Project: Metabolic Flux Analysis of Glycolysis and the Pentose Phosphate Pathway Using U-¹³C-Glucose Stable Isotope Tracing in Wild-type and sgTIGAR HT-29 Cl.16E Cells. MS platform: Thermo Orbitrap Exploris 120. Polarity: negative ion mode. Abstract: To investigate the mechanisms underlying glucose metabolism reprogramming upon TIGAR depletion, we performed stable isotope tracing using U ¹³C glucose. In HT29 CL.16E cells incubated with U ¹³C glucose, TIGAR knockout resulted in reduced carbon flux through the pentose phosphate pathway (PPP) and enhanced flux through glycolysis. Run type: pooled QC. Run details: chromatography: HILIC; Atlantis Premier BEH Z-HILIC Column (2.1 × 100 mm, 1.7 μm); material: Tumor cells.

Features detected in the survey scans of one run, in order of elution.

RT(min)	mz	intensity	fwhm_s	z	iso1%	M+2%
5.97	94.9807	1.8e5	3	-	-	-
5.97	116.0717	1.7e5	5	-	-	-
5.97	93.0094	1.5e5	13	-	-	-
5.97	132.0302	1.3e5	8	-	-	-
5.97	126.0309	7.2e4	41	-	-	-
5.97	130.0284	2.3e4	10	-	-	-
5.98	135.0423	2.3e5	2	-	-	-
5.98	112.9856	2.3e5	5	-	-	-
5.98	124.0404	4.0e4	112	-	-	-
5.99	80.0016	2.8e5	3	-	-	-
5.99	85.0043	2.2e5	7	-	-	-
5.99	133.0071	1.7e5	3	-	-	-
5.99	133.0083	1.7e5	8	-	-	-
5.99	104.0128	1.5e5	6	-	-	-
5.99	75.0088	9.7e4	11	-	-	-
5.99	87.0087	2.2e5	2	1	4	-
5.99	109.0408	3.3e4	23	-	-	-
5.99	110.0248	2.1e4	22	-	-	-
6.00	73.0407	8.5e4	3	-	-	-
6.00	90.0277	3.8e4	12	-	-	-
6.00	94.0299	2.7e4	8	-	-	-
6.00	127.0511	2.0e4	5	-	-	-
6.01	128.0355	2.5e5	3	-	-	-
6.01	109.0156	1.3e5	4	-	-	-
6.01	112.9993	8.5e4	19	-	-	-
6.01	135.0300	3.6e4	9	-	-	-
6.01	103.0037	2.5e4	10	-	-	-
6.01	87.0087	2.3e5	7	1	4	4
6.01	75.0088	1.1e5	5	-	-	-
6.01	82.0172	2.3e4	14	-	-	-
6.01	159.0775	2.2e4	3	-	-	-
6.02	147.0298	2.3e5	10	-	-	-
6.02	118.9986	9.4e4	7	-	-	-
6.02	98.0248	5.8e4	7	-	-	-
6.03	73.0295	1.7e5	13	-	-	-
6.03	141.0195	3.6e4	2	-	-	-
6.04	146.0458	1.8e5	8	-	-	-
6.04	121.0157	1.6e5	3	-	-	-
6.04	125.0359	3.5e4	6	-	-	-
6.04	104.0353	2.9e4	7	-	-	-
6.04	72.0091	2.7e4	7	-	-	-
6.04	135.0424	2.7e5	11	-	-	-
6.04	145.0267	1.7e5	10	-	-	-
6.04	144.0315	1.5e5	23	-	-	-
6.04	114.0197	7.3e4	4	-	-	-
6.04	133.0262	3.7e4	2	-	-	-
6.04	116.0253	2.6e4	24	-	-	-
6.04	112.0404	2.4e4	4	-	-	-
6.05	121.0156	2.1e5	4	-	-	-
6.05	118.0510	1.9e5	5	-	-	-
6.05	118.0159	1.6e5	7	-	-	-
6.05	88.9880	1.5e5	9	-	-	-
6.05	136.0264	8.8e4	5	-	-	-
6.05	156.9909	2.8e4	29	-	-	-
6.05	137.0355	2.6e4	9	-	-	-
6.06	133.0542	3.4e4	6	-	-	-
6.06	133.1156	2.1e4	3	-	-	-
6.06	86.0247	2.1e4	11	-	-	-
6.06	128.0353	2.2e5	5	-	-	-
6.07	109.0156	1.2e5	5	-	-	-
6.07	96.9723	3.0e4	6	-	-	-
6.08	73.0295	1.8e5	5	-	-	-
6.08	155.0462	4.5e4	10	-	-	-
6.09	114.0561	2.7e5	9	-	-	-
6.09	99.0064	3.6e4	15	-	-	-
6.10	118.9926	5.3e4	38	-	-	-
6.10	146.9659	1.6e5	4	-	-	-
6.10	75.0088	8.9e4	7	-	-	-
6.11	85.0043	1.8e5	4	-	-	-
6.11	131.0349	1.3e5	3	1	6	-
6.11	87.0451	5.7e4	4	-	-	-
6.11	125.0244	4.6e4	3	-	-	-
6.11	114.9994	3.3e4	2	-	-	-
6.12	116.0717	1.7e5	5	-	-	-
6.13	87.0087	1.5e5	1	-	-	-
6.13	85.0295	1.3e5	2	-	-	-
6.13	83.0251	1.0e5	4	-	-	-
6.13	112.0122	5.7e4	3	1	13	-
6.13	118.9418	3.3e4	1	-	-	-
6.13	88.9880	1.6e5	4	-	-	-
6.13	114.9204	2.5e4	9	-	-	-
6.14	85.0043	2.0e5	3	-	-	-
6.14	138.9707	5.6e4	4	-	-	-
6.14	154.9656	3.6e4	4	-	-	-
6.15	79.9574	2.4e5	2	-	-	-
6.15	118.9420	2.2e5	2	-	-	-
6.15	74.0248	1.8e5	3	-	-	-
6.15	145.0268	1.6e5	2	-	-	-
6.15	132.9002	3.0e4	8	-	-	-
6.15	100.9599	2.2e4	2	-	-	-
6.16	118.0159	1.7e5	9	1	7	-
6.16	93.0094	1.5e5	6	-	-	-
6.16	104.0128	1.4e5	5	-	-	-
6.16	136.0264	8.1e4	13	-	-	-
6.16	122.0344	4.2e4	15	-	-	-
6.16	131.0237	3.6e4	10	-	-	-
6.16	133.0265	3.4e4	9	-	-	-
6.16	137.8919	2.6e4	7	-	-	-
6.17	84.9907	2.7e5	7	-	-	-
6.17	136.8916	1.9e5	5	-	-	-
6.17	121.0156	1.8e5	6	-	-	-
6.17	92.0254	1.2e5	5	-	-	-
6.17	79.0176	8.7e4	15	-	-	-
6.17	135.8947	6.9e4	7	-	-	-
6.17	112.9993	6.7e4	5	-	-	-
6.17	98.9491	6.3e4	6	-	-	-
6.17	115.9207	3.3e4	4	-	-	-
6.17	116.9830	2.6e4	4	-	-	-
6.17	100.9461	2.3e4	7	-	-	-
6.17	100.9336	2.8e4	5	-	-	-
6.17	94.0299	2.6e4	7	-	-	-
6.18	135.0423	2.3e5	11	-	-	-
6.18	102.0560	1.2e5	18	-	-	-
6.19	130.0874	2.5e5	6	-	-	-
6.19	128.0353	2.3e5	100	-	-	-
6.19	74.0248	1.8e5	4	-	-	-
6.19	118.9270	2.3e4	9	-	-	-
6.20	147.0298	1.3e5	6	-	-	-
6.20	154.0622	1.2e5	3	1	8	-
6.20	76.9700	4.3e4	50	-	-	-
6.20	155.0462	3.6e4	3	-	-	-
6.20	72.9931	2.2e5	3	-	-	-
6.20	116.0717	1.5e5	3	-	-	-
6.20	117.9286	7.9e4	13	-	-	-
6.20	132.0302	6.2e4	3	-	-	-
6.20	109.0408	2.9e4	33	-	-	-
6.21	83.0251	1.0e5	3	-	-	-
6.21	75.0088	7.4e4	9	-	-	-
6.22	85.0043	2.0e5	33	-	-	-
6.22	85.0295	1.1e5	2	-	-	-
6.22	94.9806	1.0e5	6	-	-	-
6.22	99.9258	9.8e4	2	-	-	-
6.22	143.9156	9.6e4	2	-	-	-
6.22	154.9655	2.2e4	2	-	-	-
6.23	138.9706	3.8e4	2	-	-	-
6.24	96.0203	1.5e5	5	-	-	-
6.24	118.0159	8.4e4	4	-	-	-
6.24	112.0122	6.5e4	4	-	-	-
6.24	158.9390	5.3e4	5	-	-	-
6.26	83.0250	9.2e4	4	-	-	-
6.26	98.0247	4.4e4	2	-	-	-
6.28	145.0267	7.6e4	1	-	-	-
6.28	133.0081	2.4e4	6	-	-	-
6.30	98.9490	5.5e4	3	-	-	-
6.30	118.0510	4.8e4	3	-	-	-
6.30	140.9830	2.7e4	3	-	-	-
6.31	83.0251	1.0e5	6	1	5	-
6.31	145.0268	8.3e4	6	-	-	-
6.31	118.0161	7.8e4	4	-	-	-
6.31	143.9156	5.3e4	2	-	-	-
6.31	113.0356	4.2e4	2	-	-	-
6.32	71.0139	2.2e5	3	-	-	-
6.32	94.9806	8.1e4	2	-	-	-
6.32	104.0128	6.4e4	5	-	-	-
6.32	132.0302	5.4e4	4	1	6	-
6.32	93.0094	1.3e5	6	-	-	-
6.32	90.0097	6.6e4	10	-	-	-
6.33	74.0248	1.5e5	8	-	-	-
6.33	134.0176	1.3e5	4	-	-	-
6.33	96.0091	5.1e4	34	1	6	-
6.33	136.0264	4.8e4	4	-	-	-
6.33	94.0298	2.7e4	8	-	-	-
6.34	135.0431	1.2e5	2	-	-	-
6.34	112.9225	6.2e4	11	-	-	-
6.34	98.0248	5.1e4	6	-	-	-
6.35	75.0090	5.5e4	4	-	-	-
6.36	101.0608	1.1e5	10	-	-	-
6.36	119.0170	9.2e4	10	-	-	-
6.36	99.9258	9.2e4	9	-	-	-
6.36	143.9156	7.2e4	3	-	-	-
6.36	118.0510	5.4e4	5	-	-	-
6.36	72.9931	1.1e5	2	-	-	-
6.36	94.9806	9.0e4	6	-	-	-
6.36	115.9207	4.2e4	7	1	15	-
6.36	135.8947	4.2e4	6	-	-	-
6.36	133.0083	2.6e4	6	-	-	-
6.37	116.0717	1.5e5	5	-	-	-
6.38	83.0251	1.1e5	7	-	-	-
6.38	96.9601	9.3e4	6	-	-	-
6.38	129.0194	7.1e4	14	-	-	-
6.38	100.9336	4.3e4	6	-	-	-
6.39	85.0295	1.7e5	11	-	-	-
6.39	109.0156	6.0e4	3	-	-	-
6.39	71.0139	2.4e5	4	-	-	-
6.39	84.9907	1.5e5	14	-	-	-
6.39	93.0094	1.3e5	10	-	-	-
6.39	144.0315	7.8e4	9	-	-	-
6.39	104.0128	6.8e4	6	-	-	-
6.39	118.9926	4.8e4	4	-	-	-
6.39	95.0251	3.9e4	6	1	6	-
6.39	101.0244	3.7e4	6	-	-	-
6.40	136.0264	5.2e4	3	-	-	-
6.41	80.0016	1.4e5	5	-	-	-
6.41	136.8916	1.3e5	8	-	-	-
6.41	90.0097	7.1e4	2	1	6	-
6.42	71.0139	2.5e5	6	-	-	-
6.42	74.0247	1.6e5	11	-	-	-
6.42	96.0203	1.5e5	4	-	-	-
6.42	126.0309	6.2e4	9	-	-	-
6.42	92.0254	1.1e5	4	-	-	-
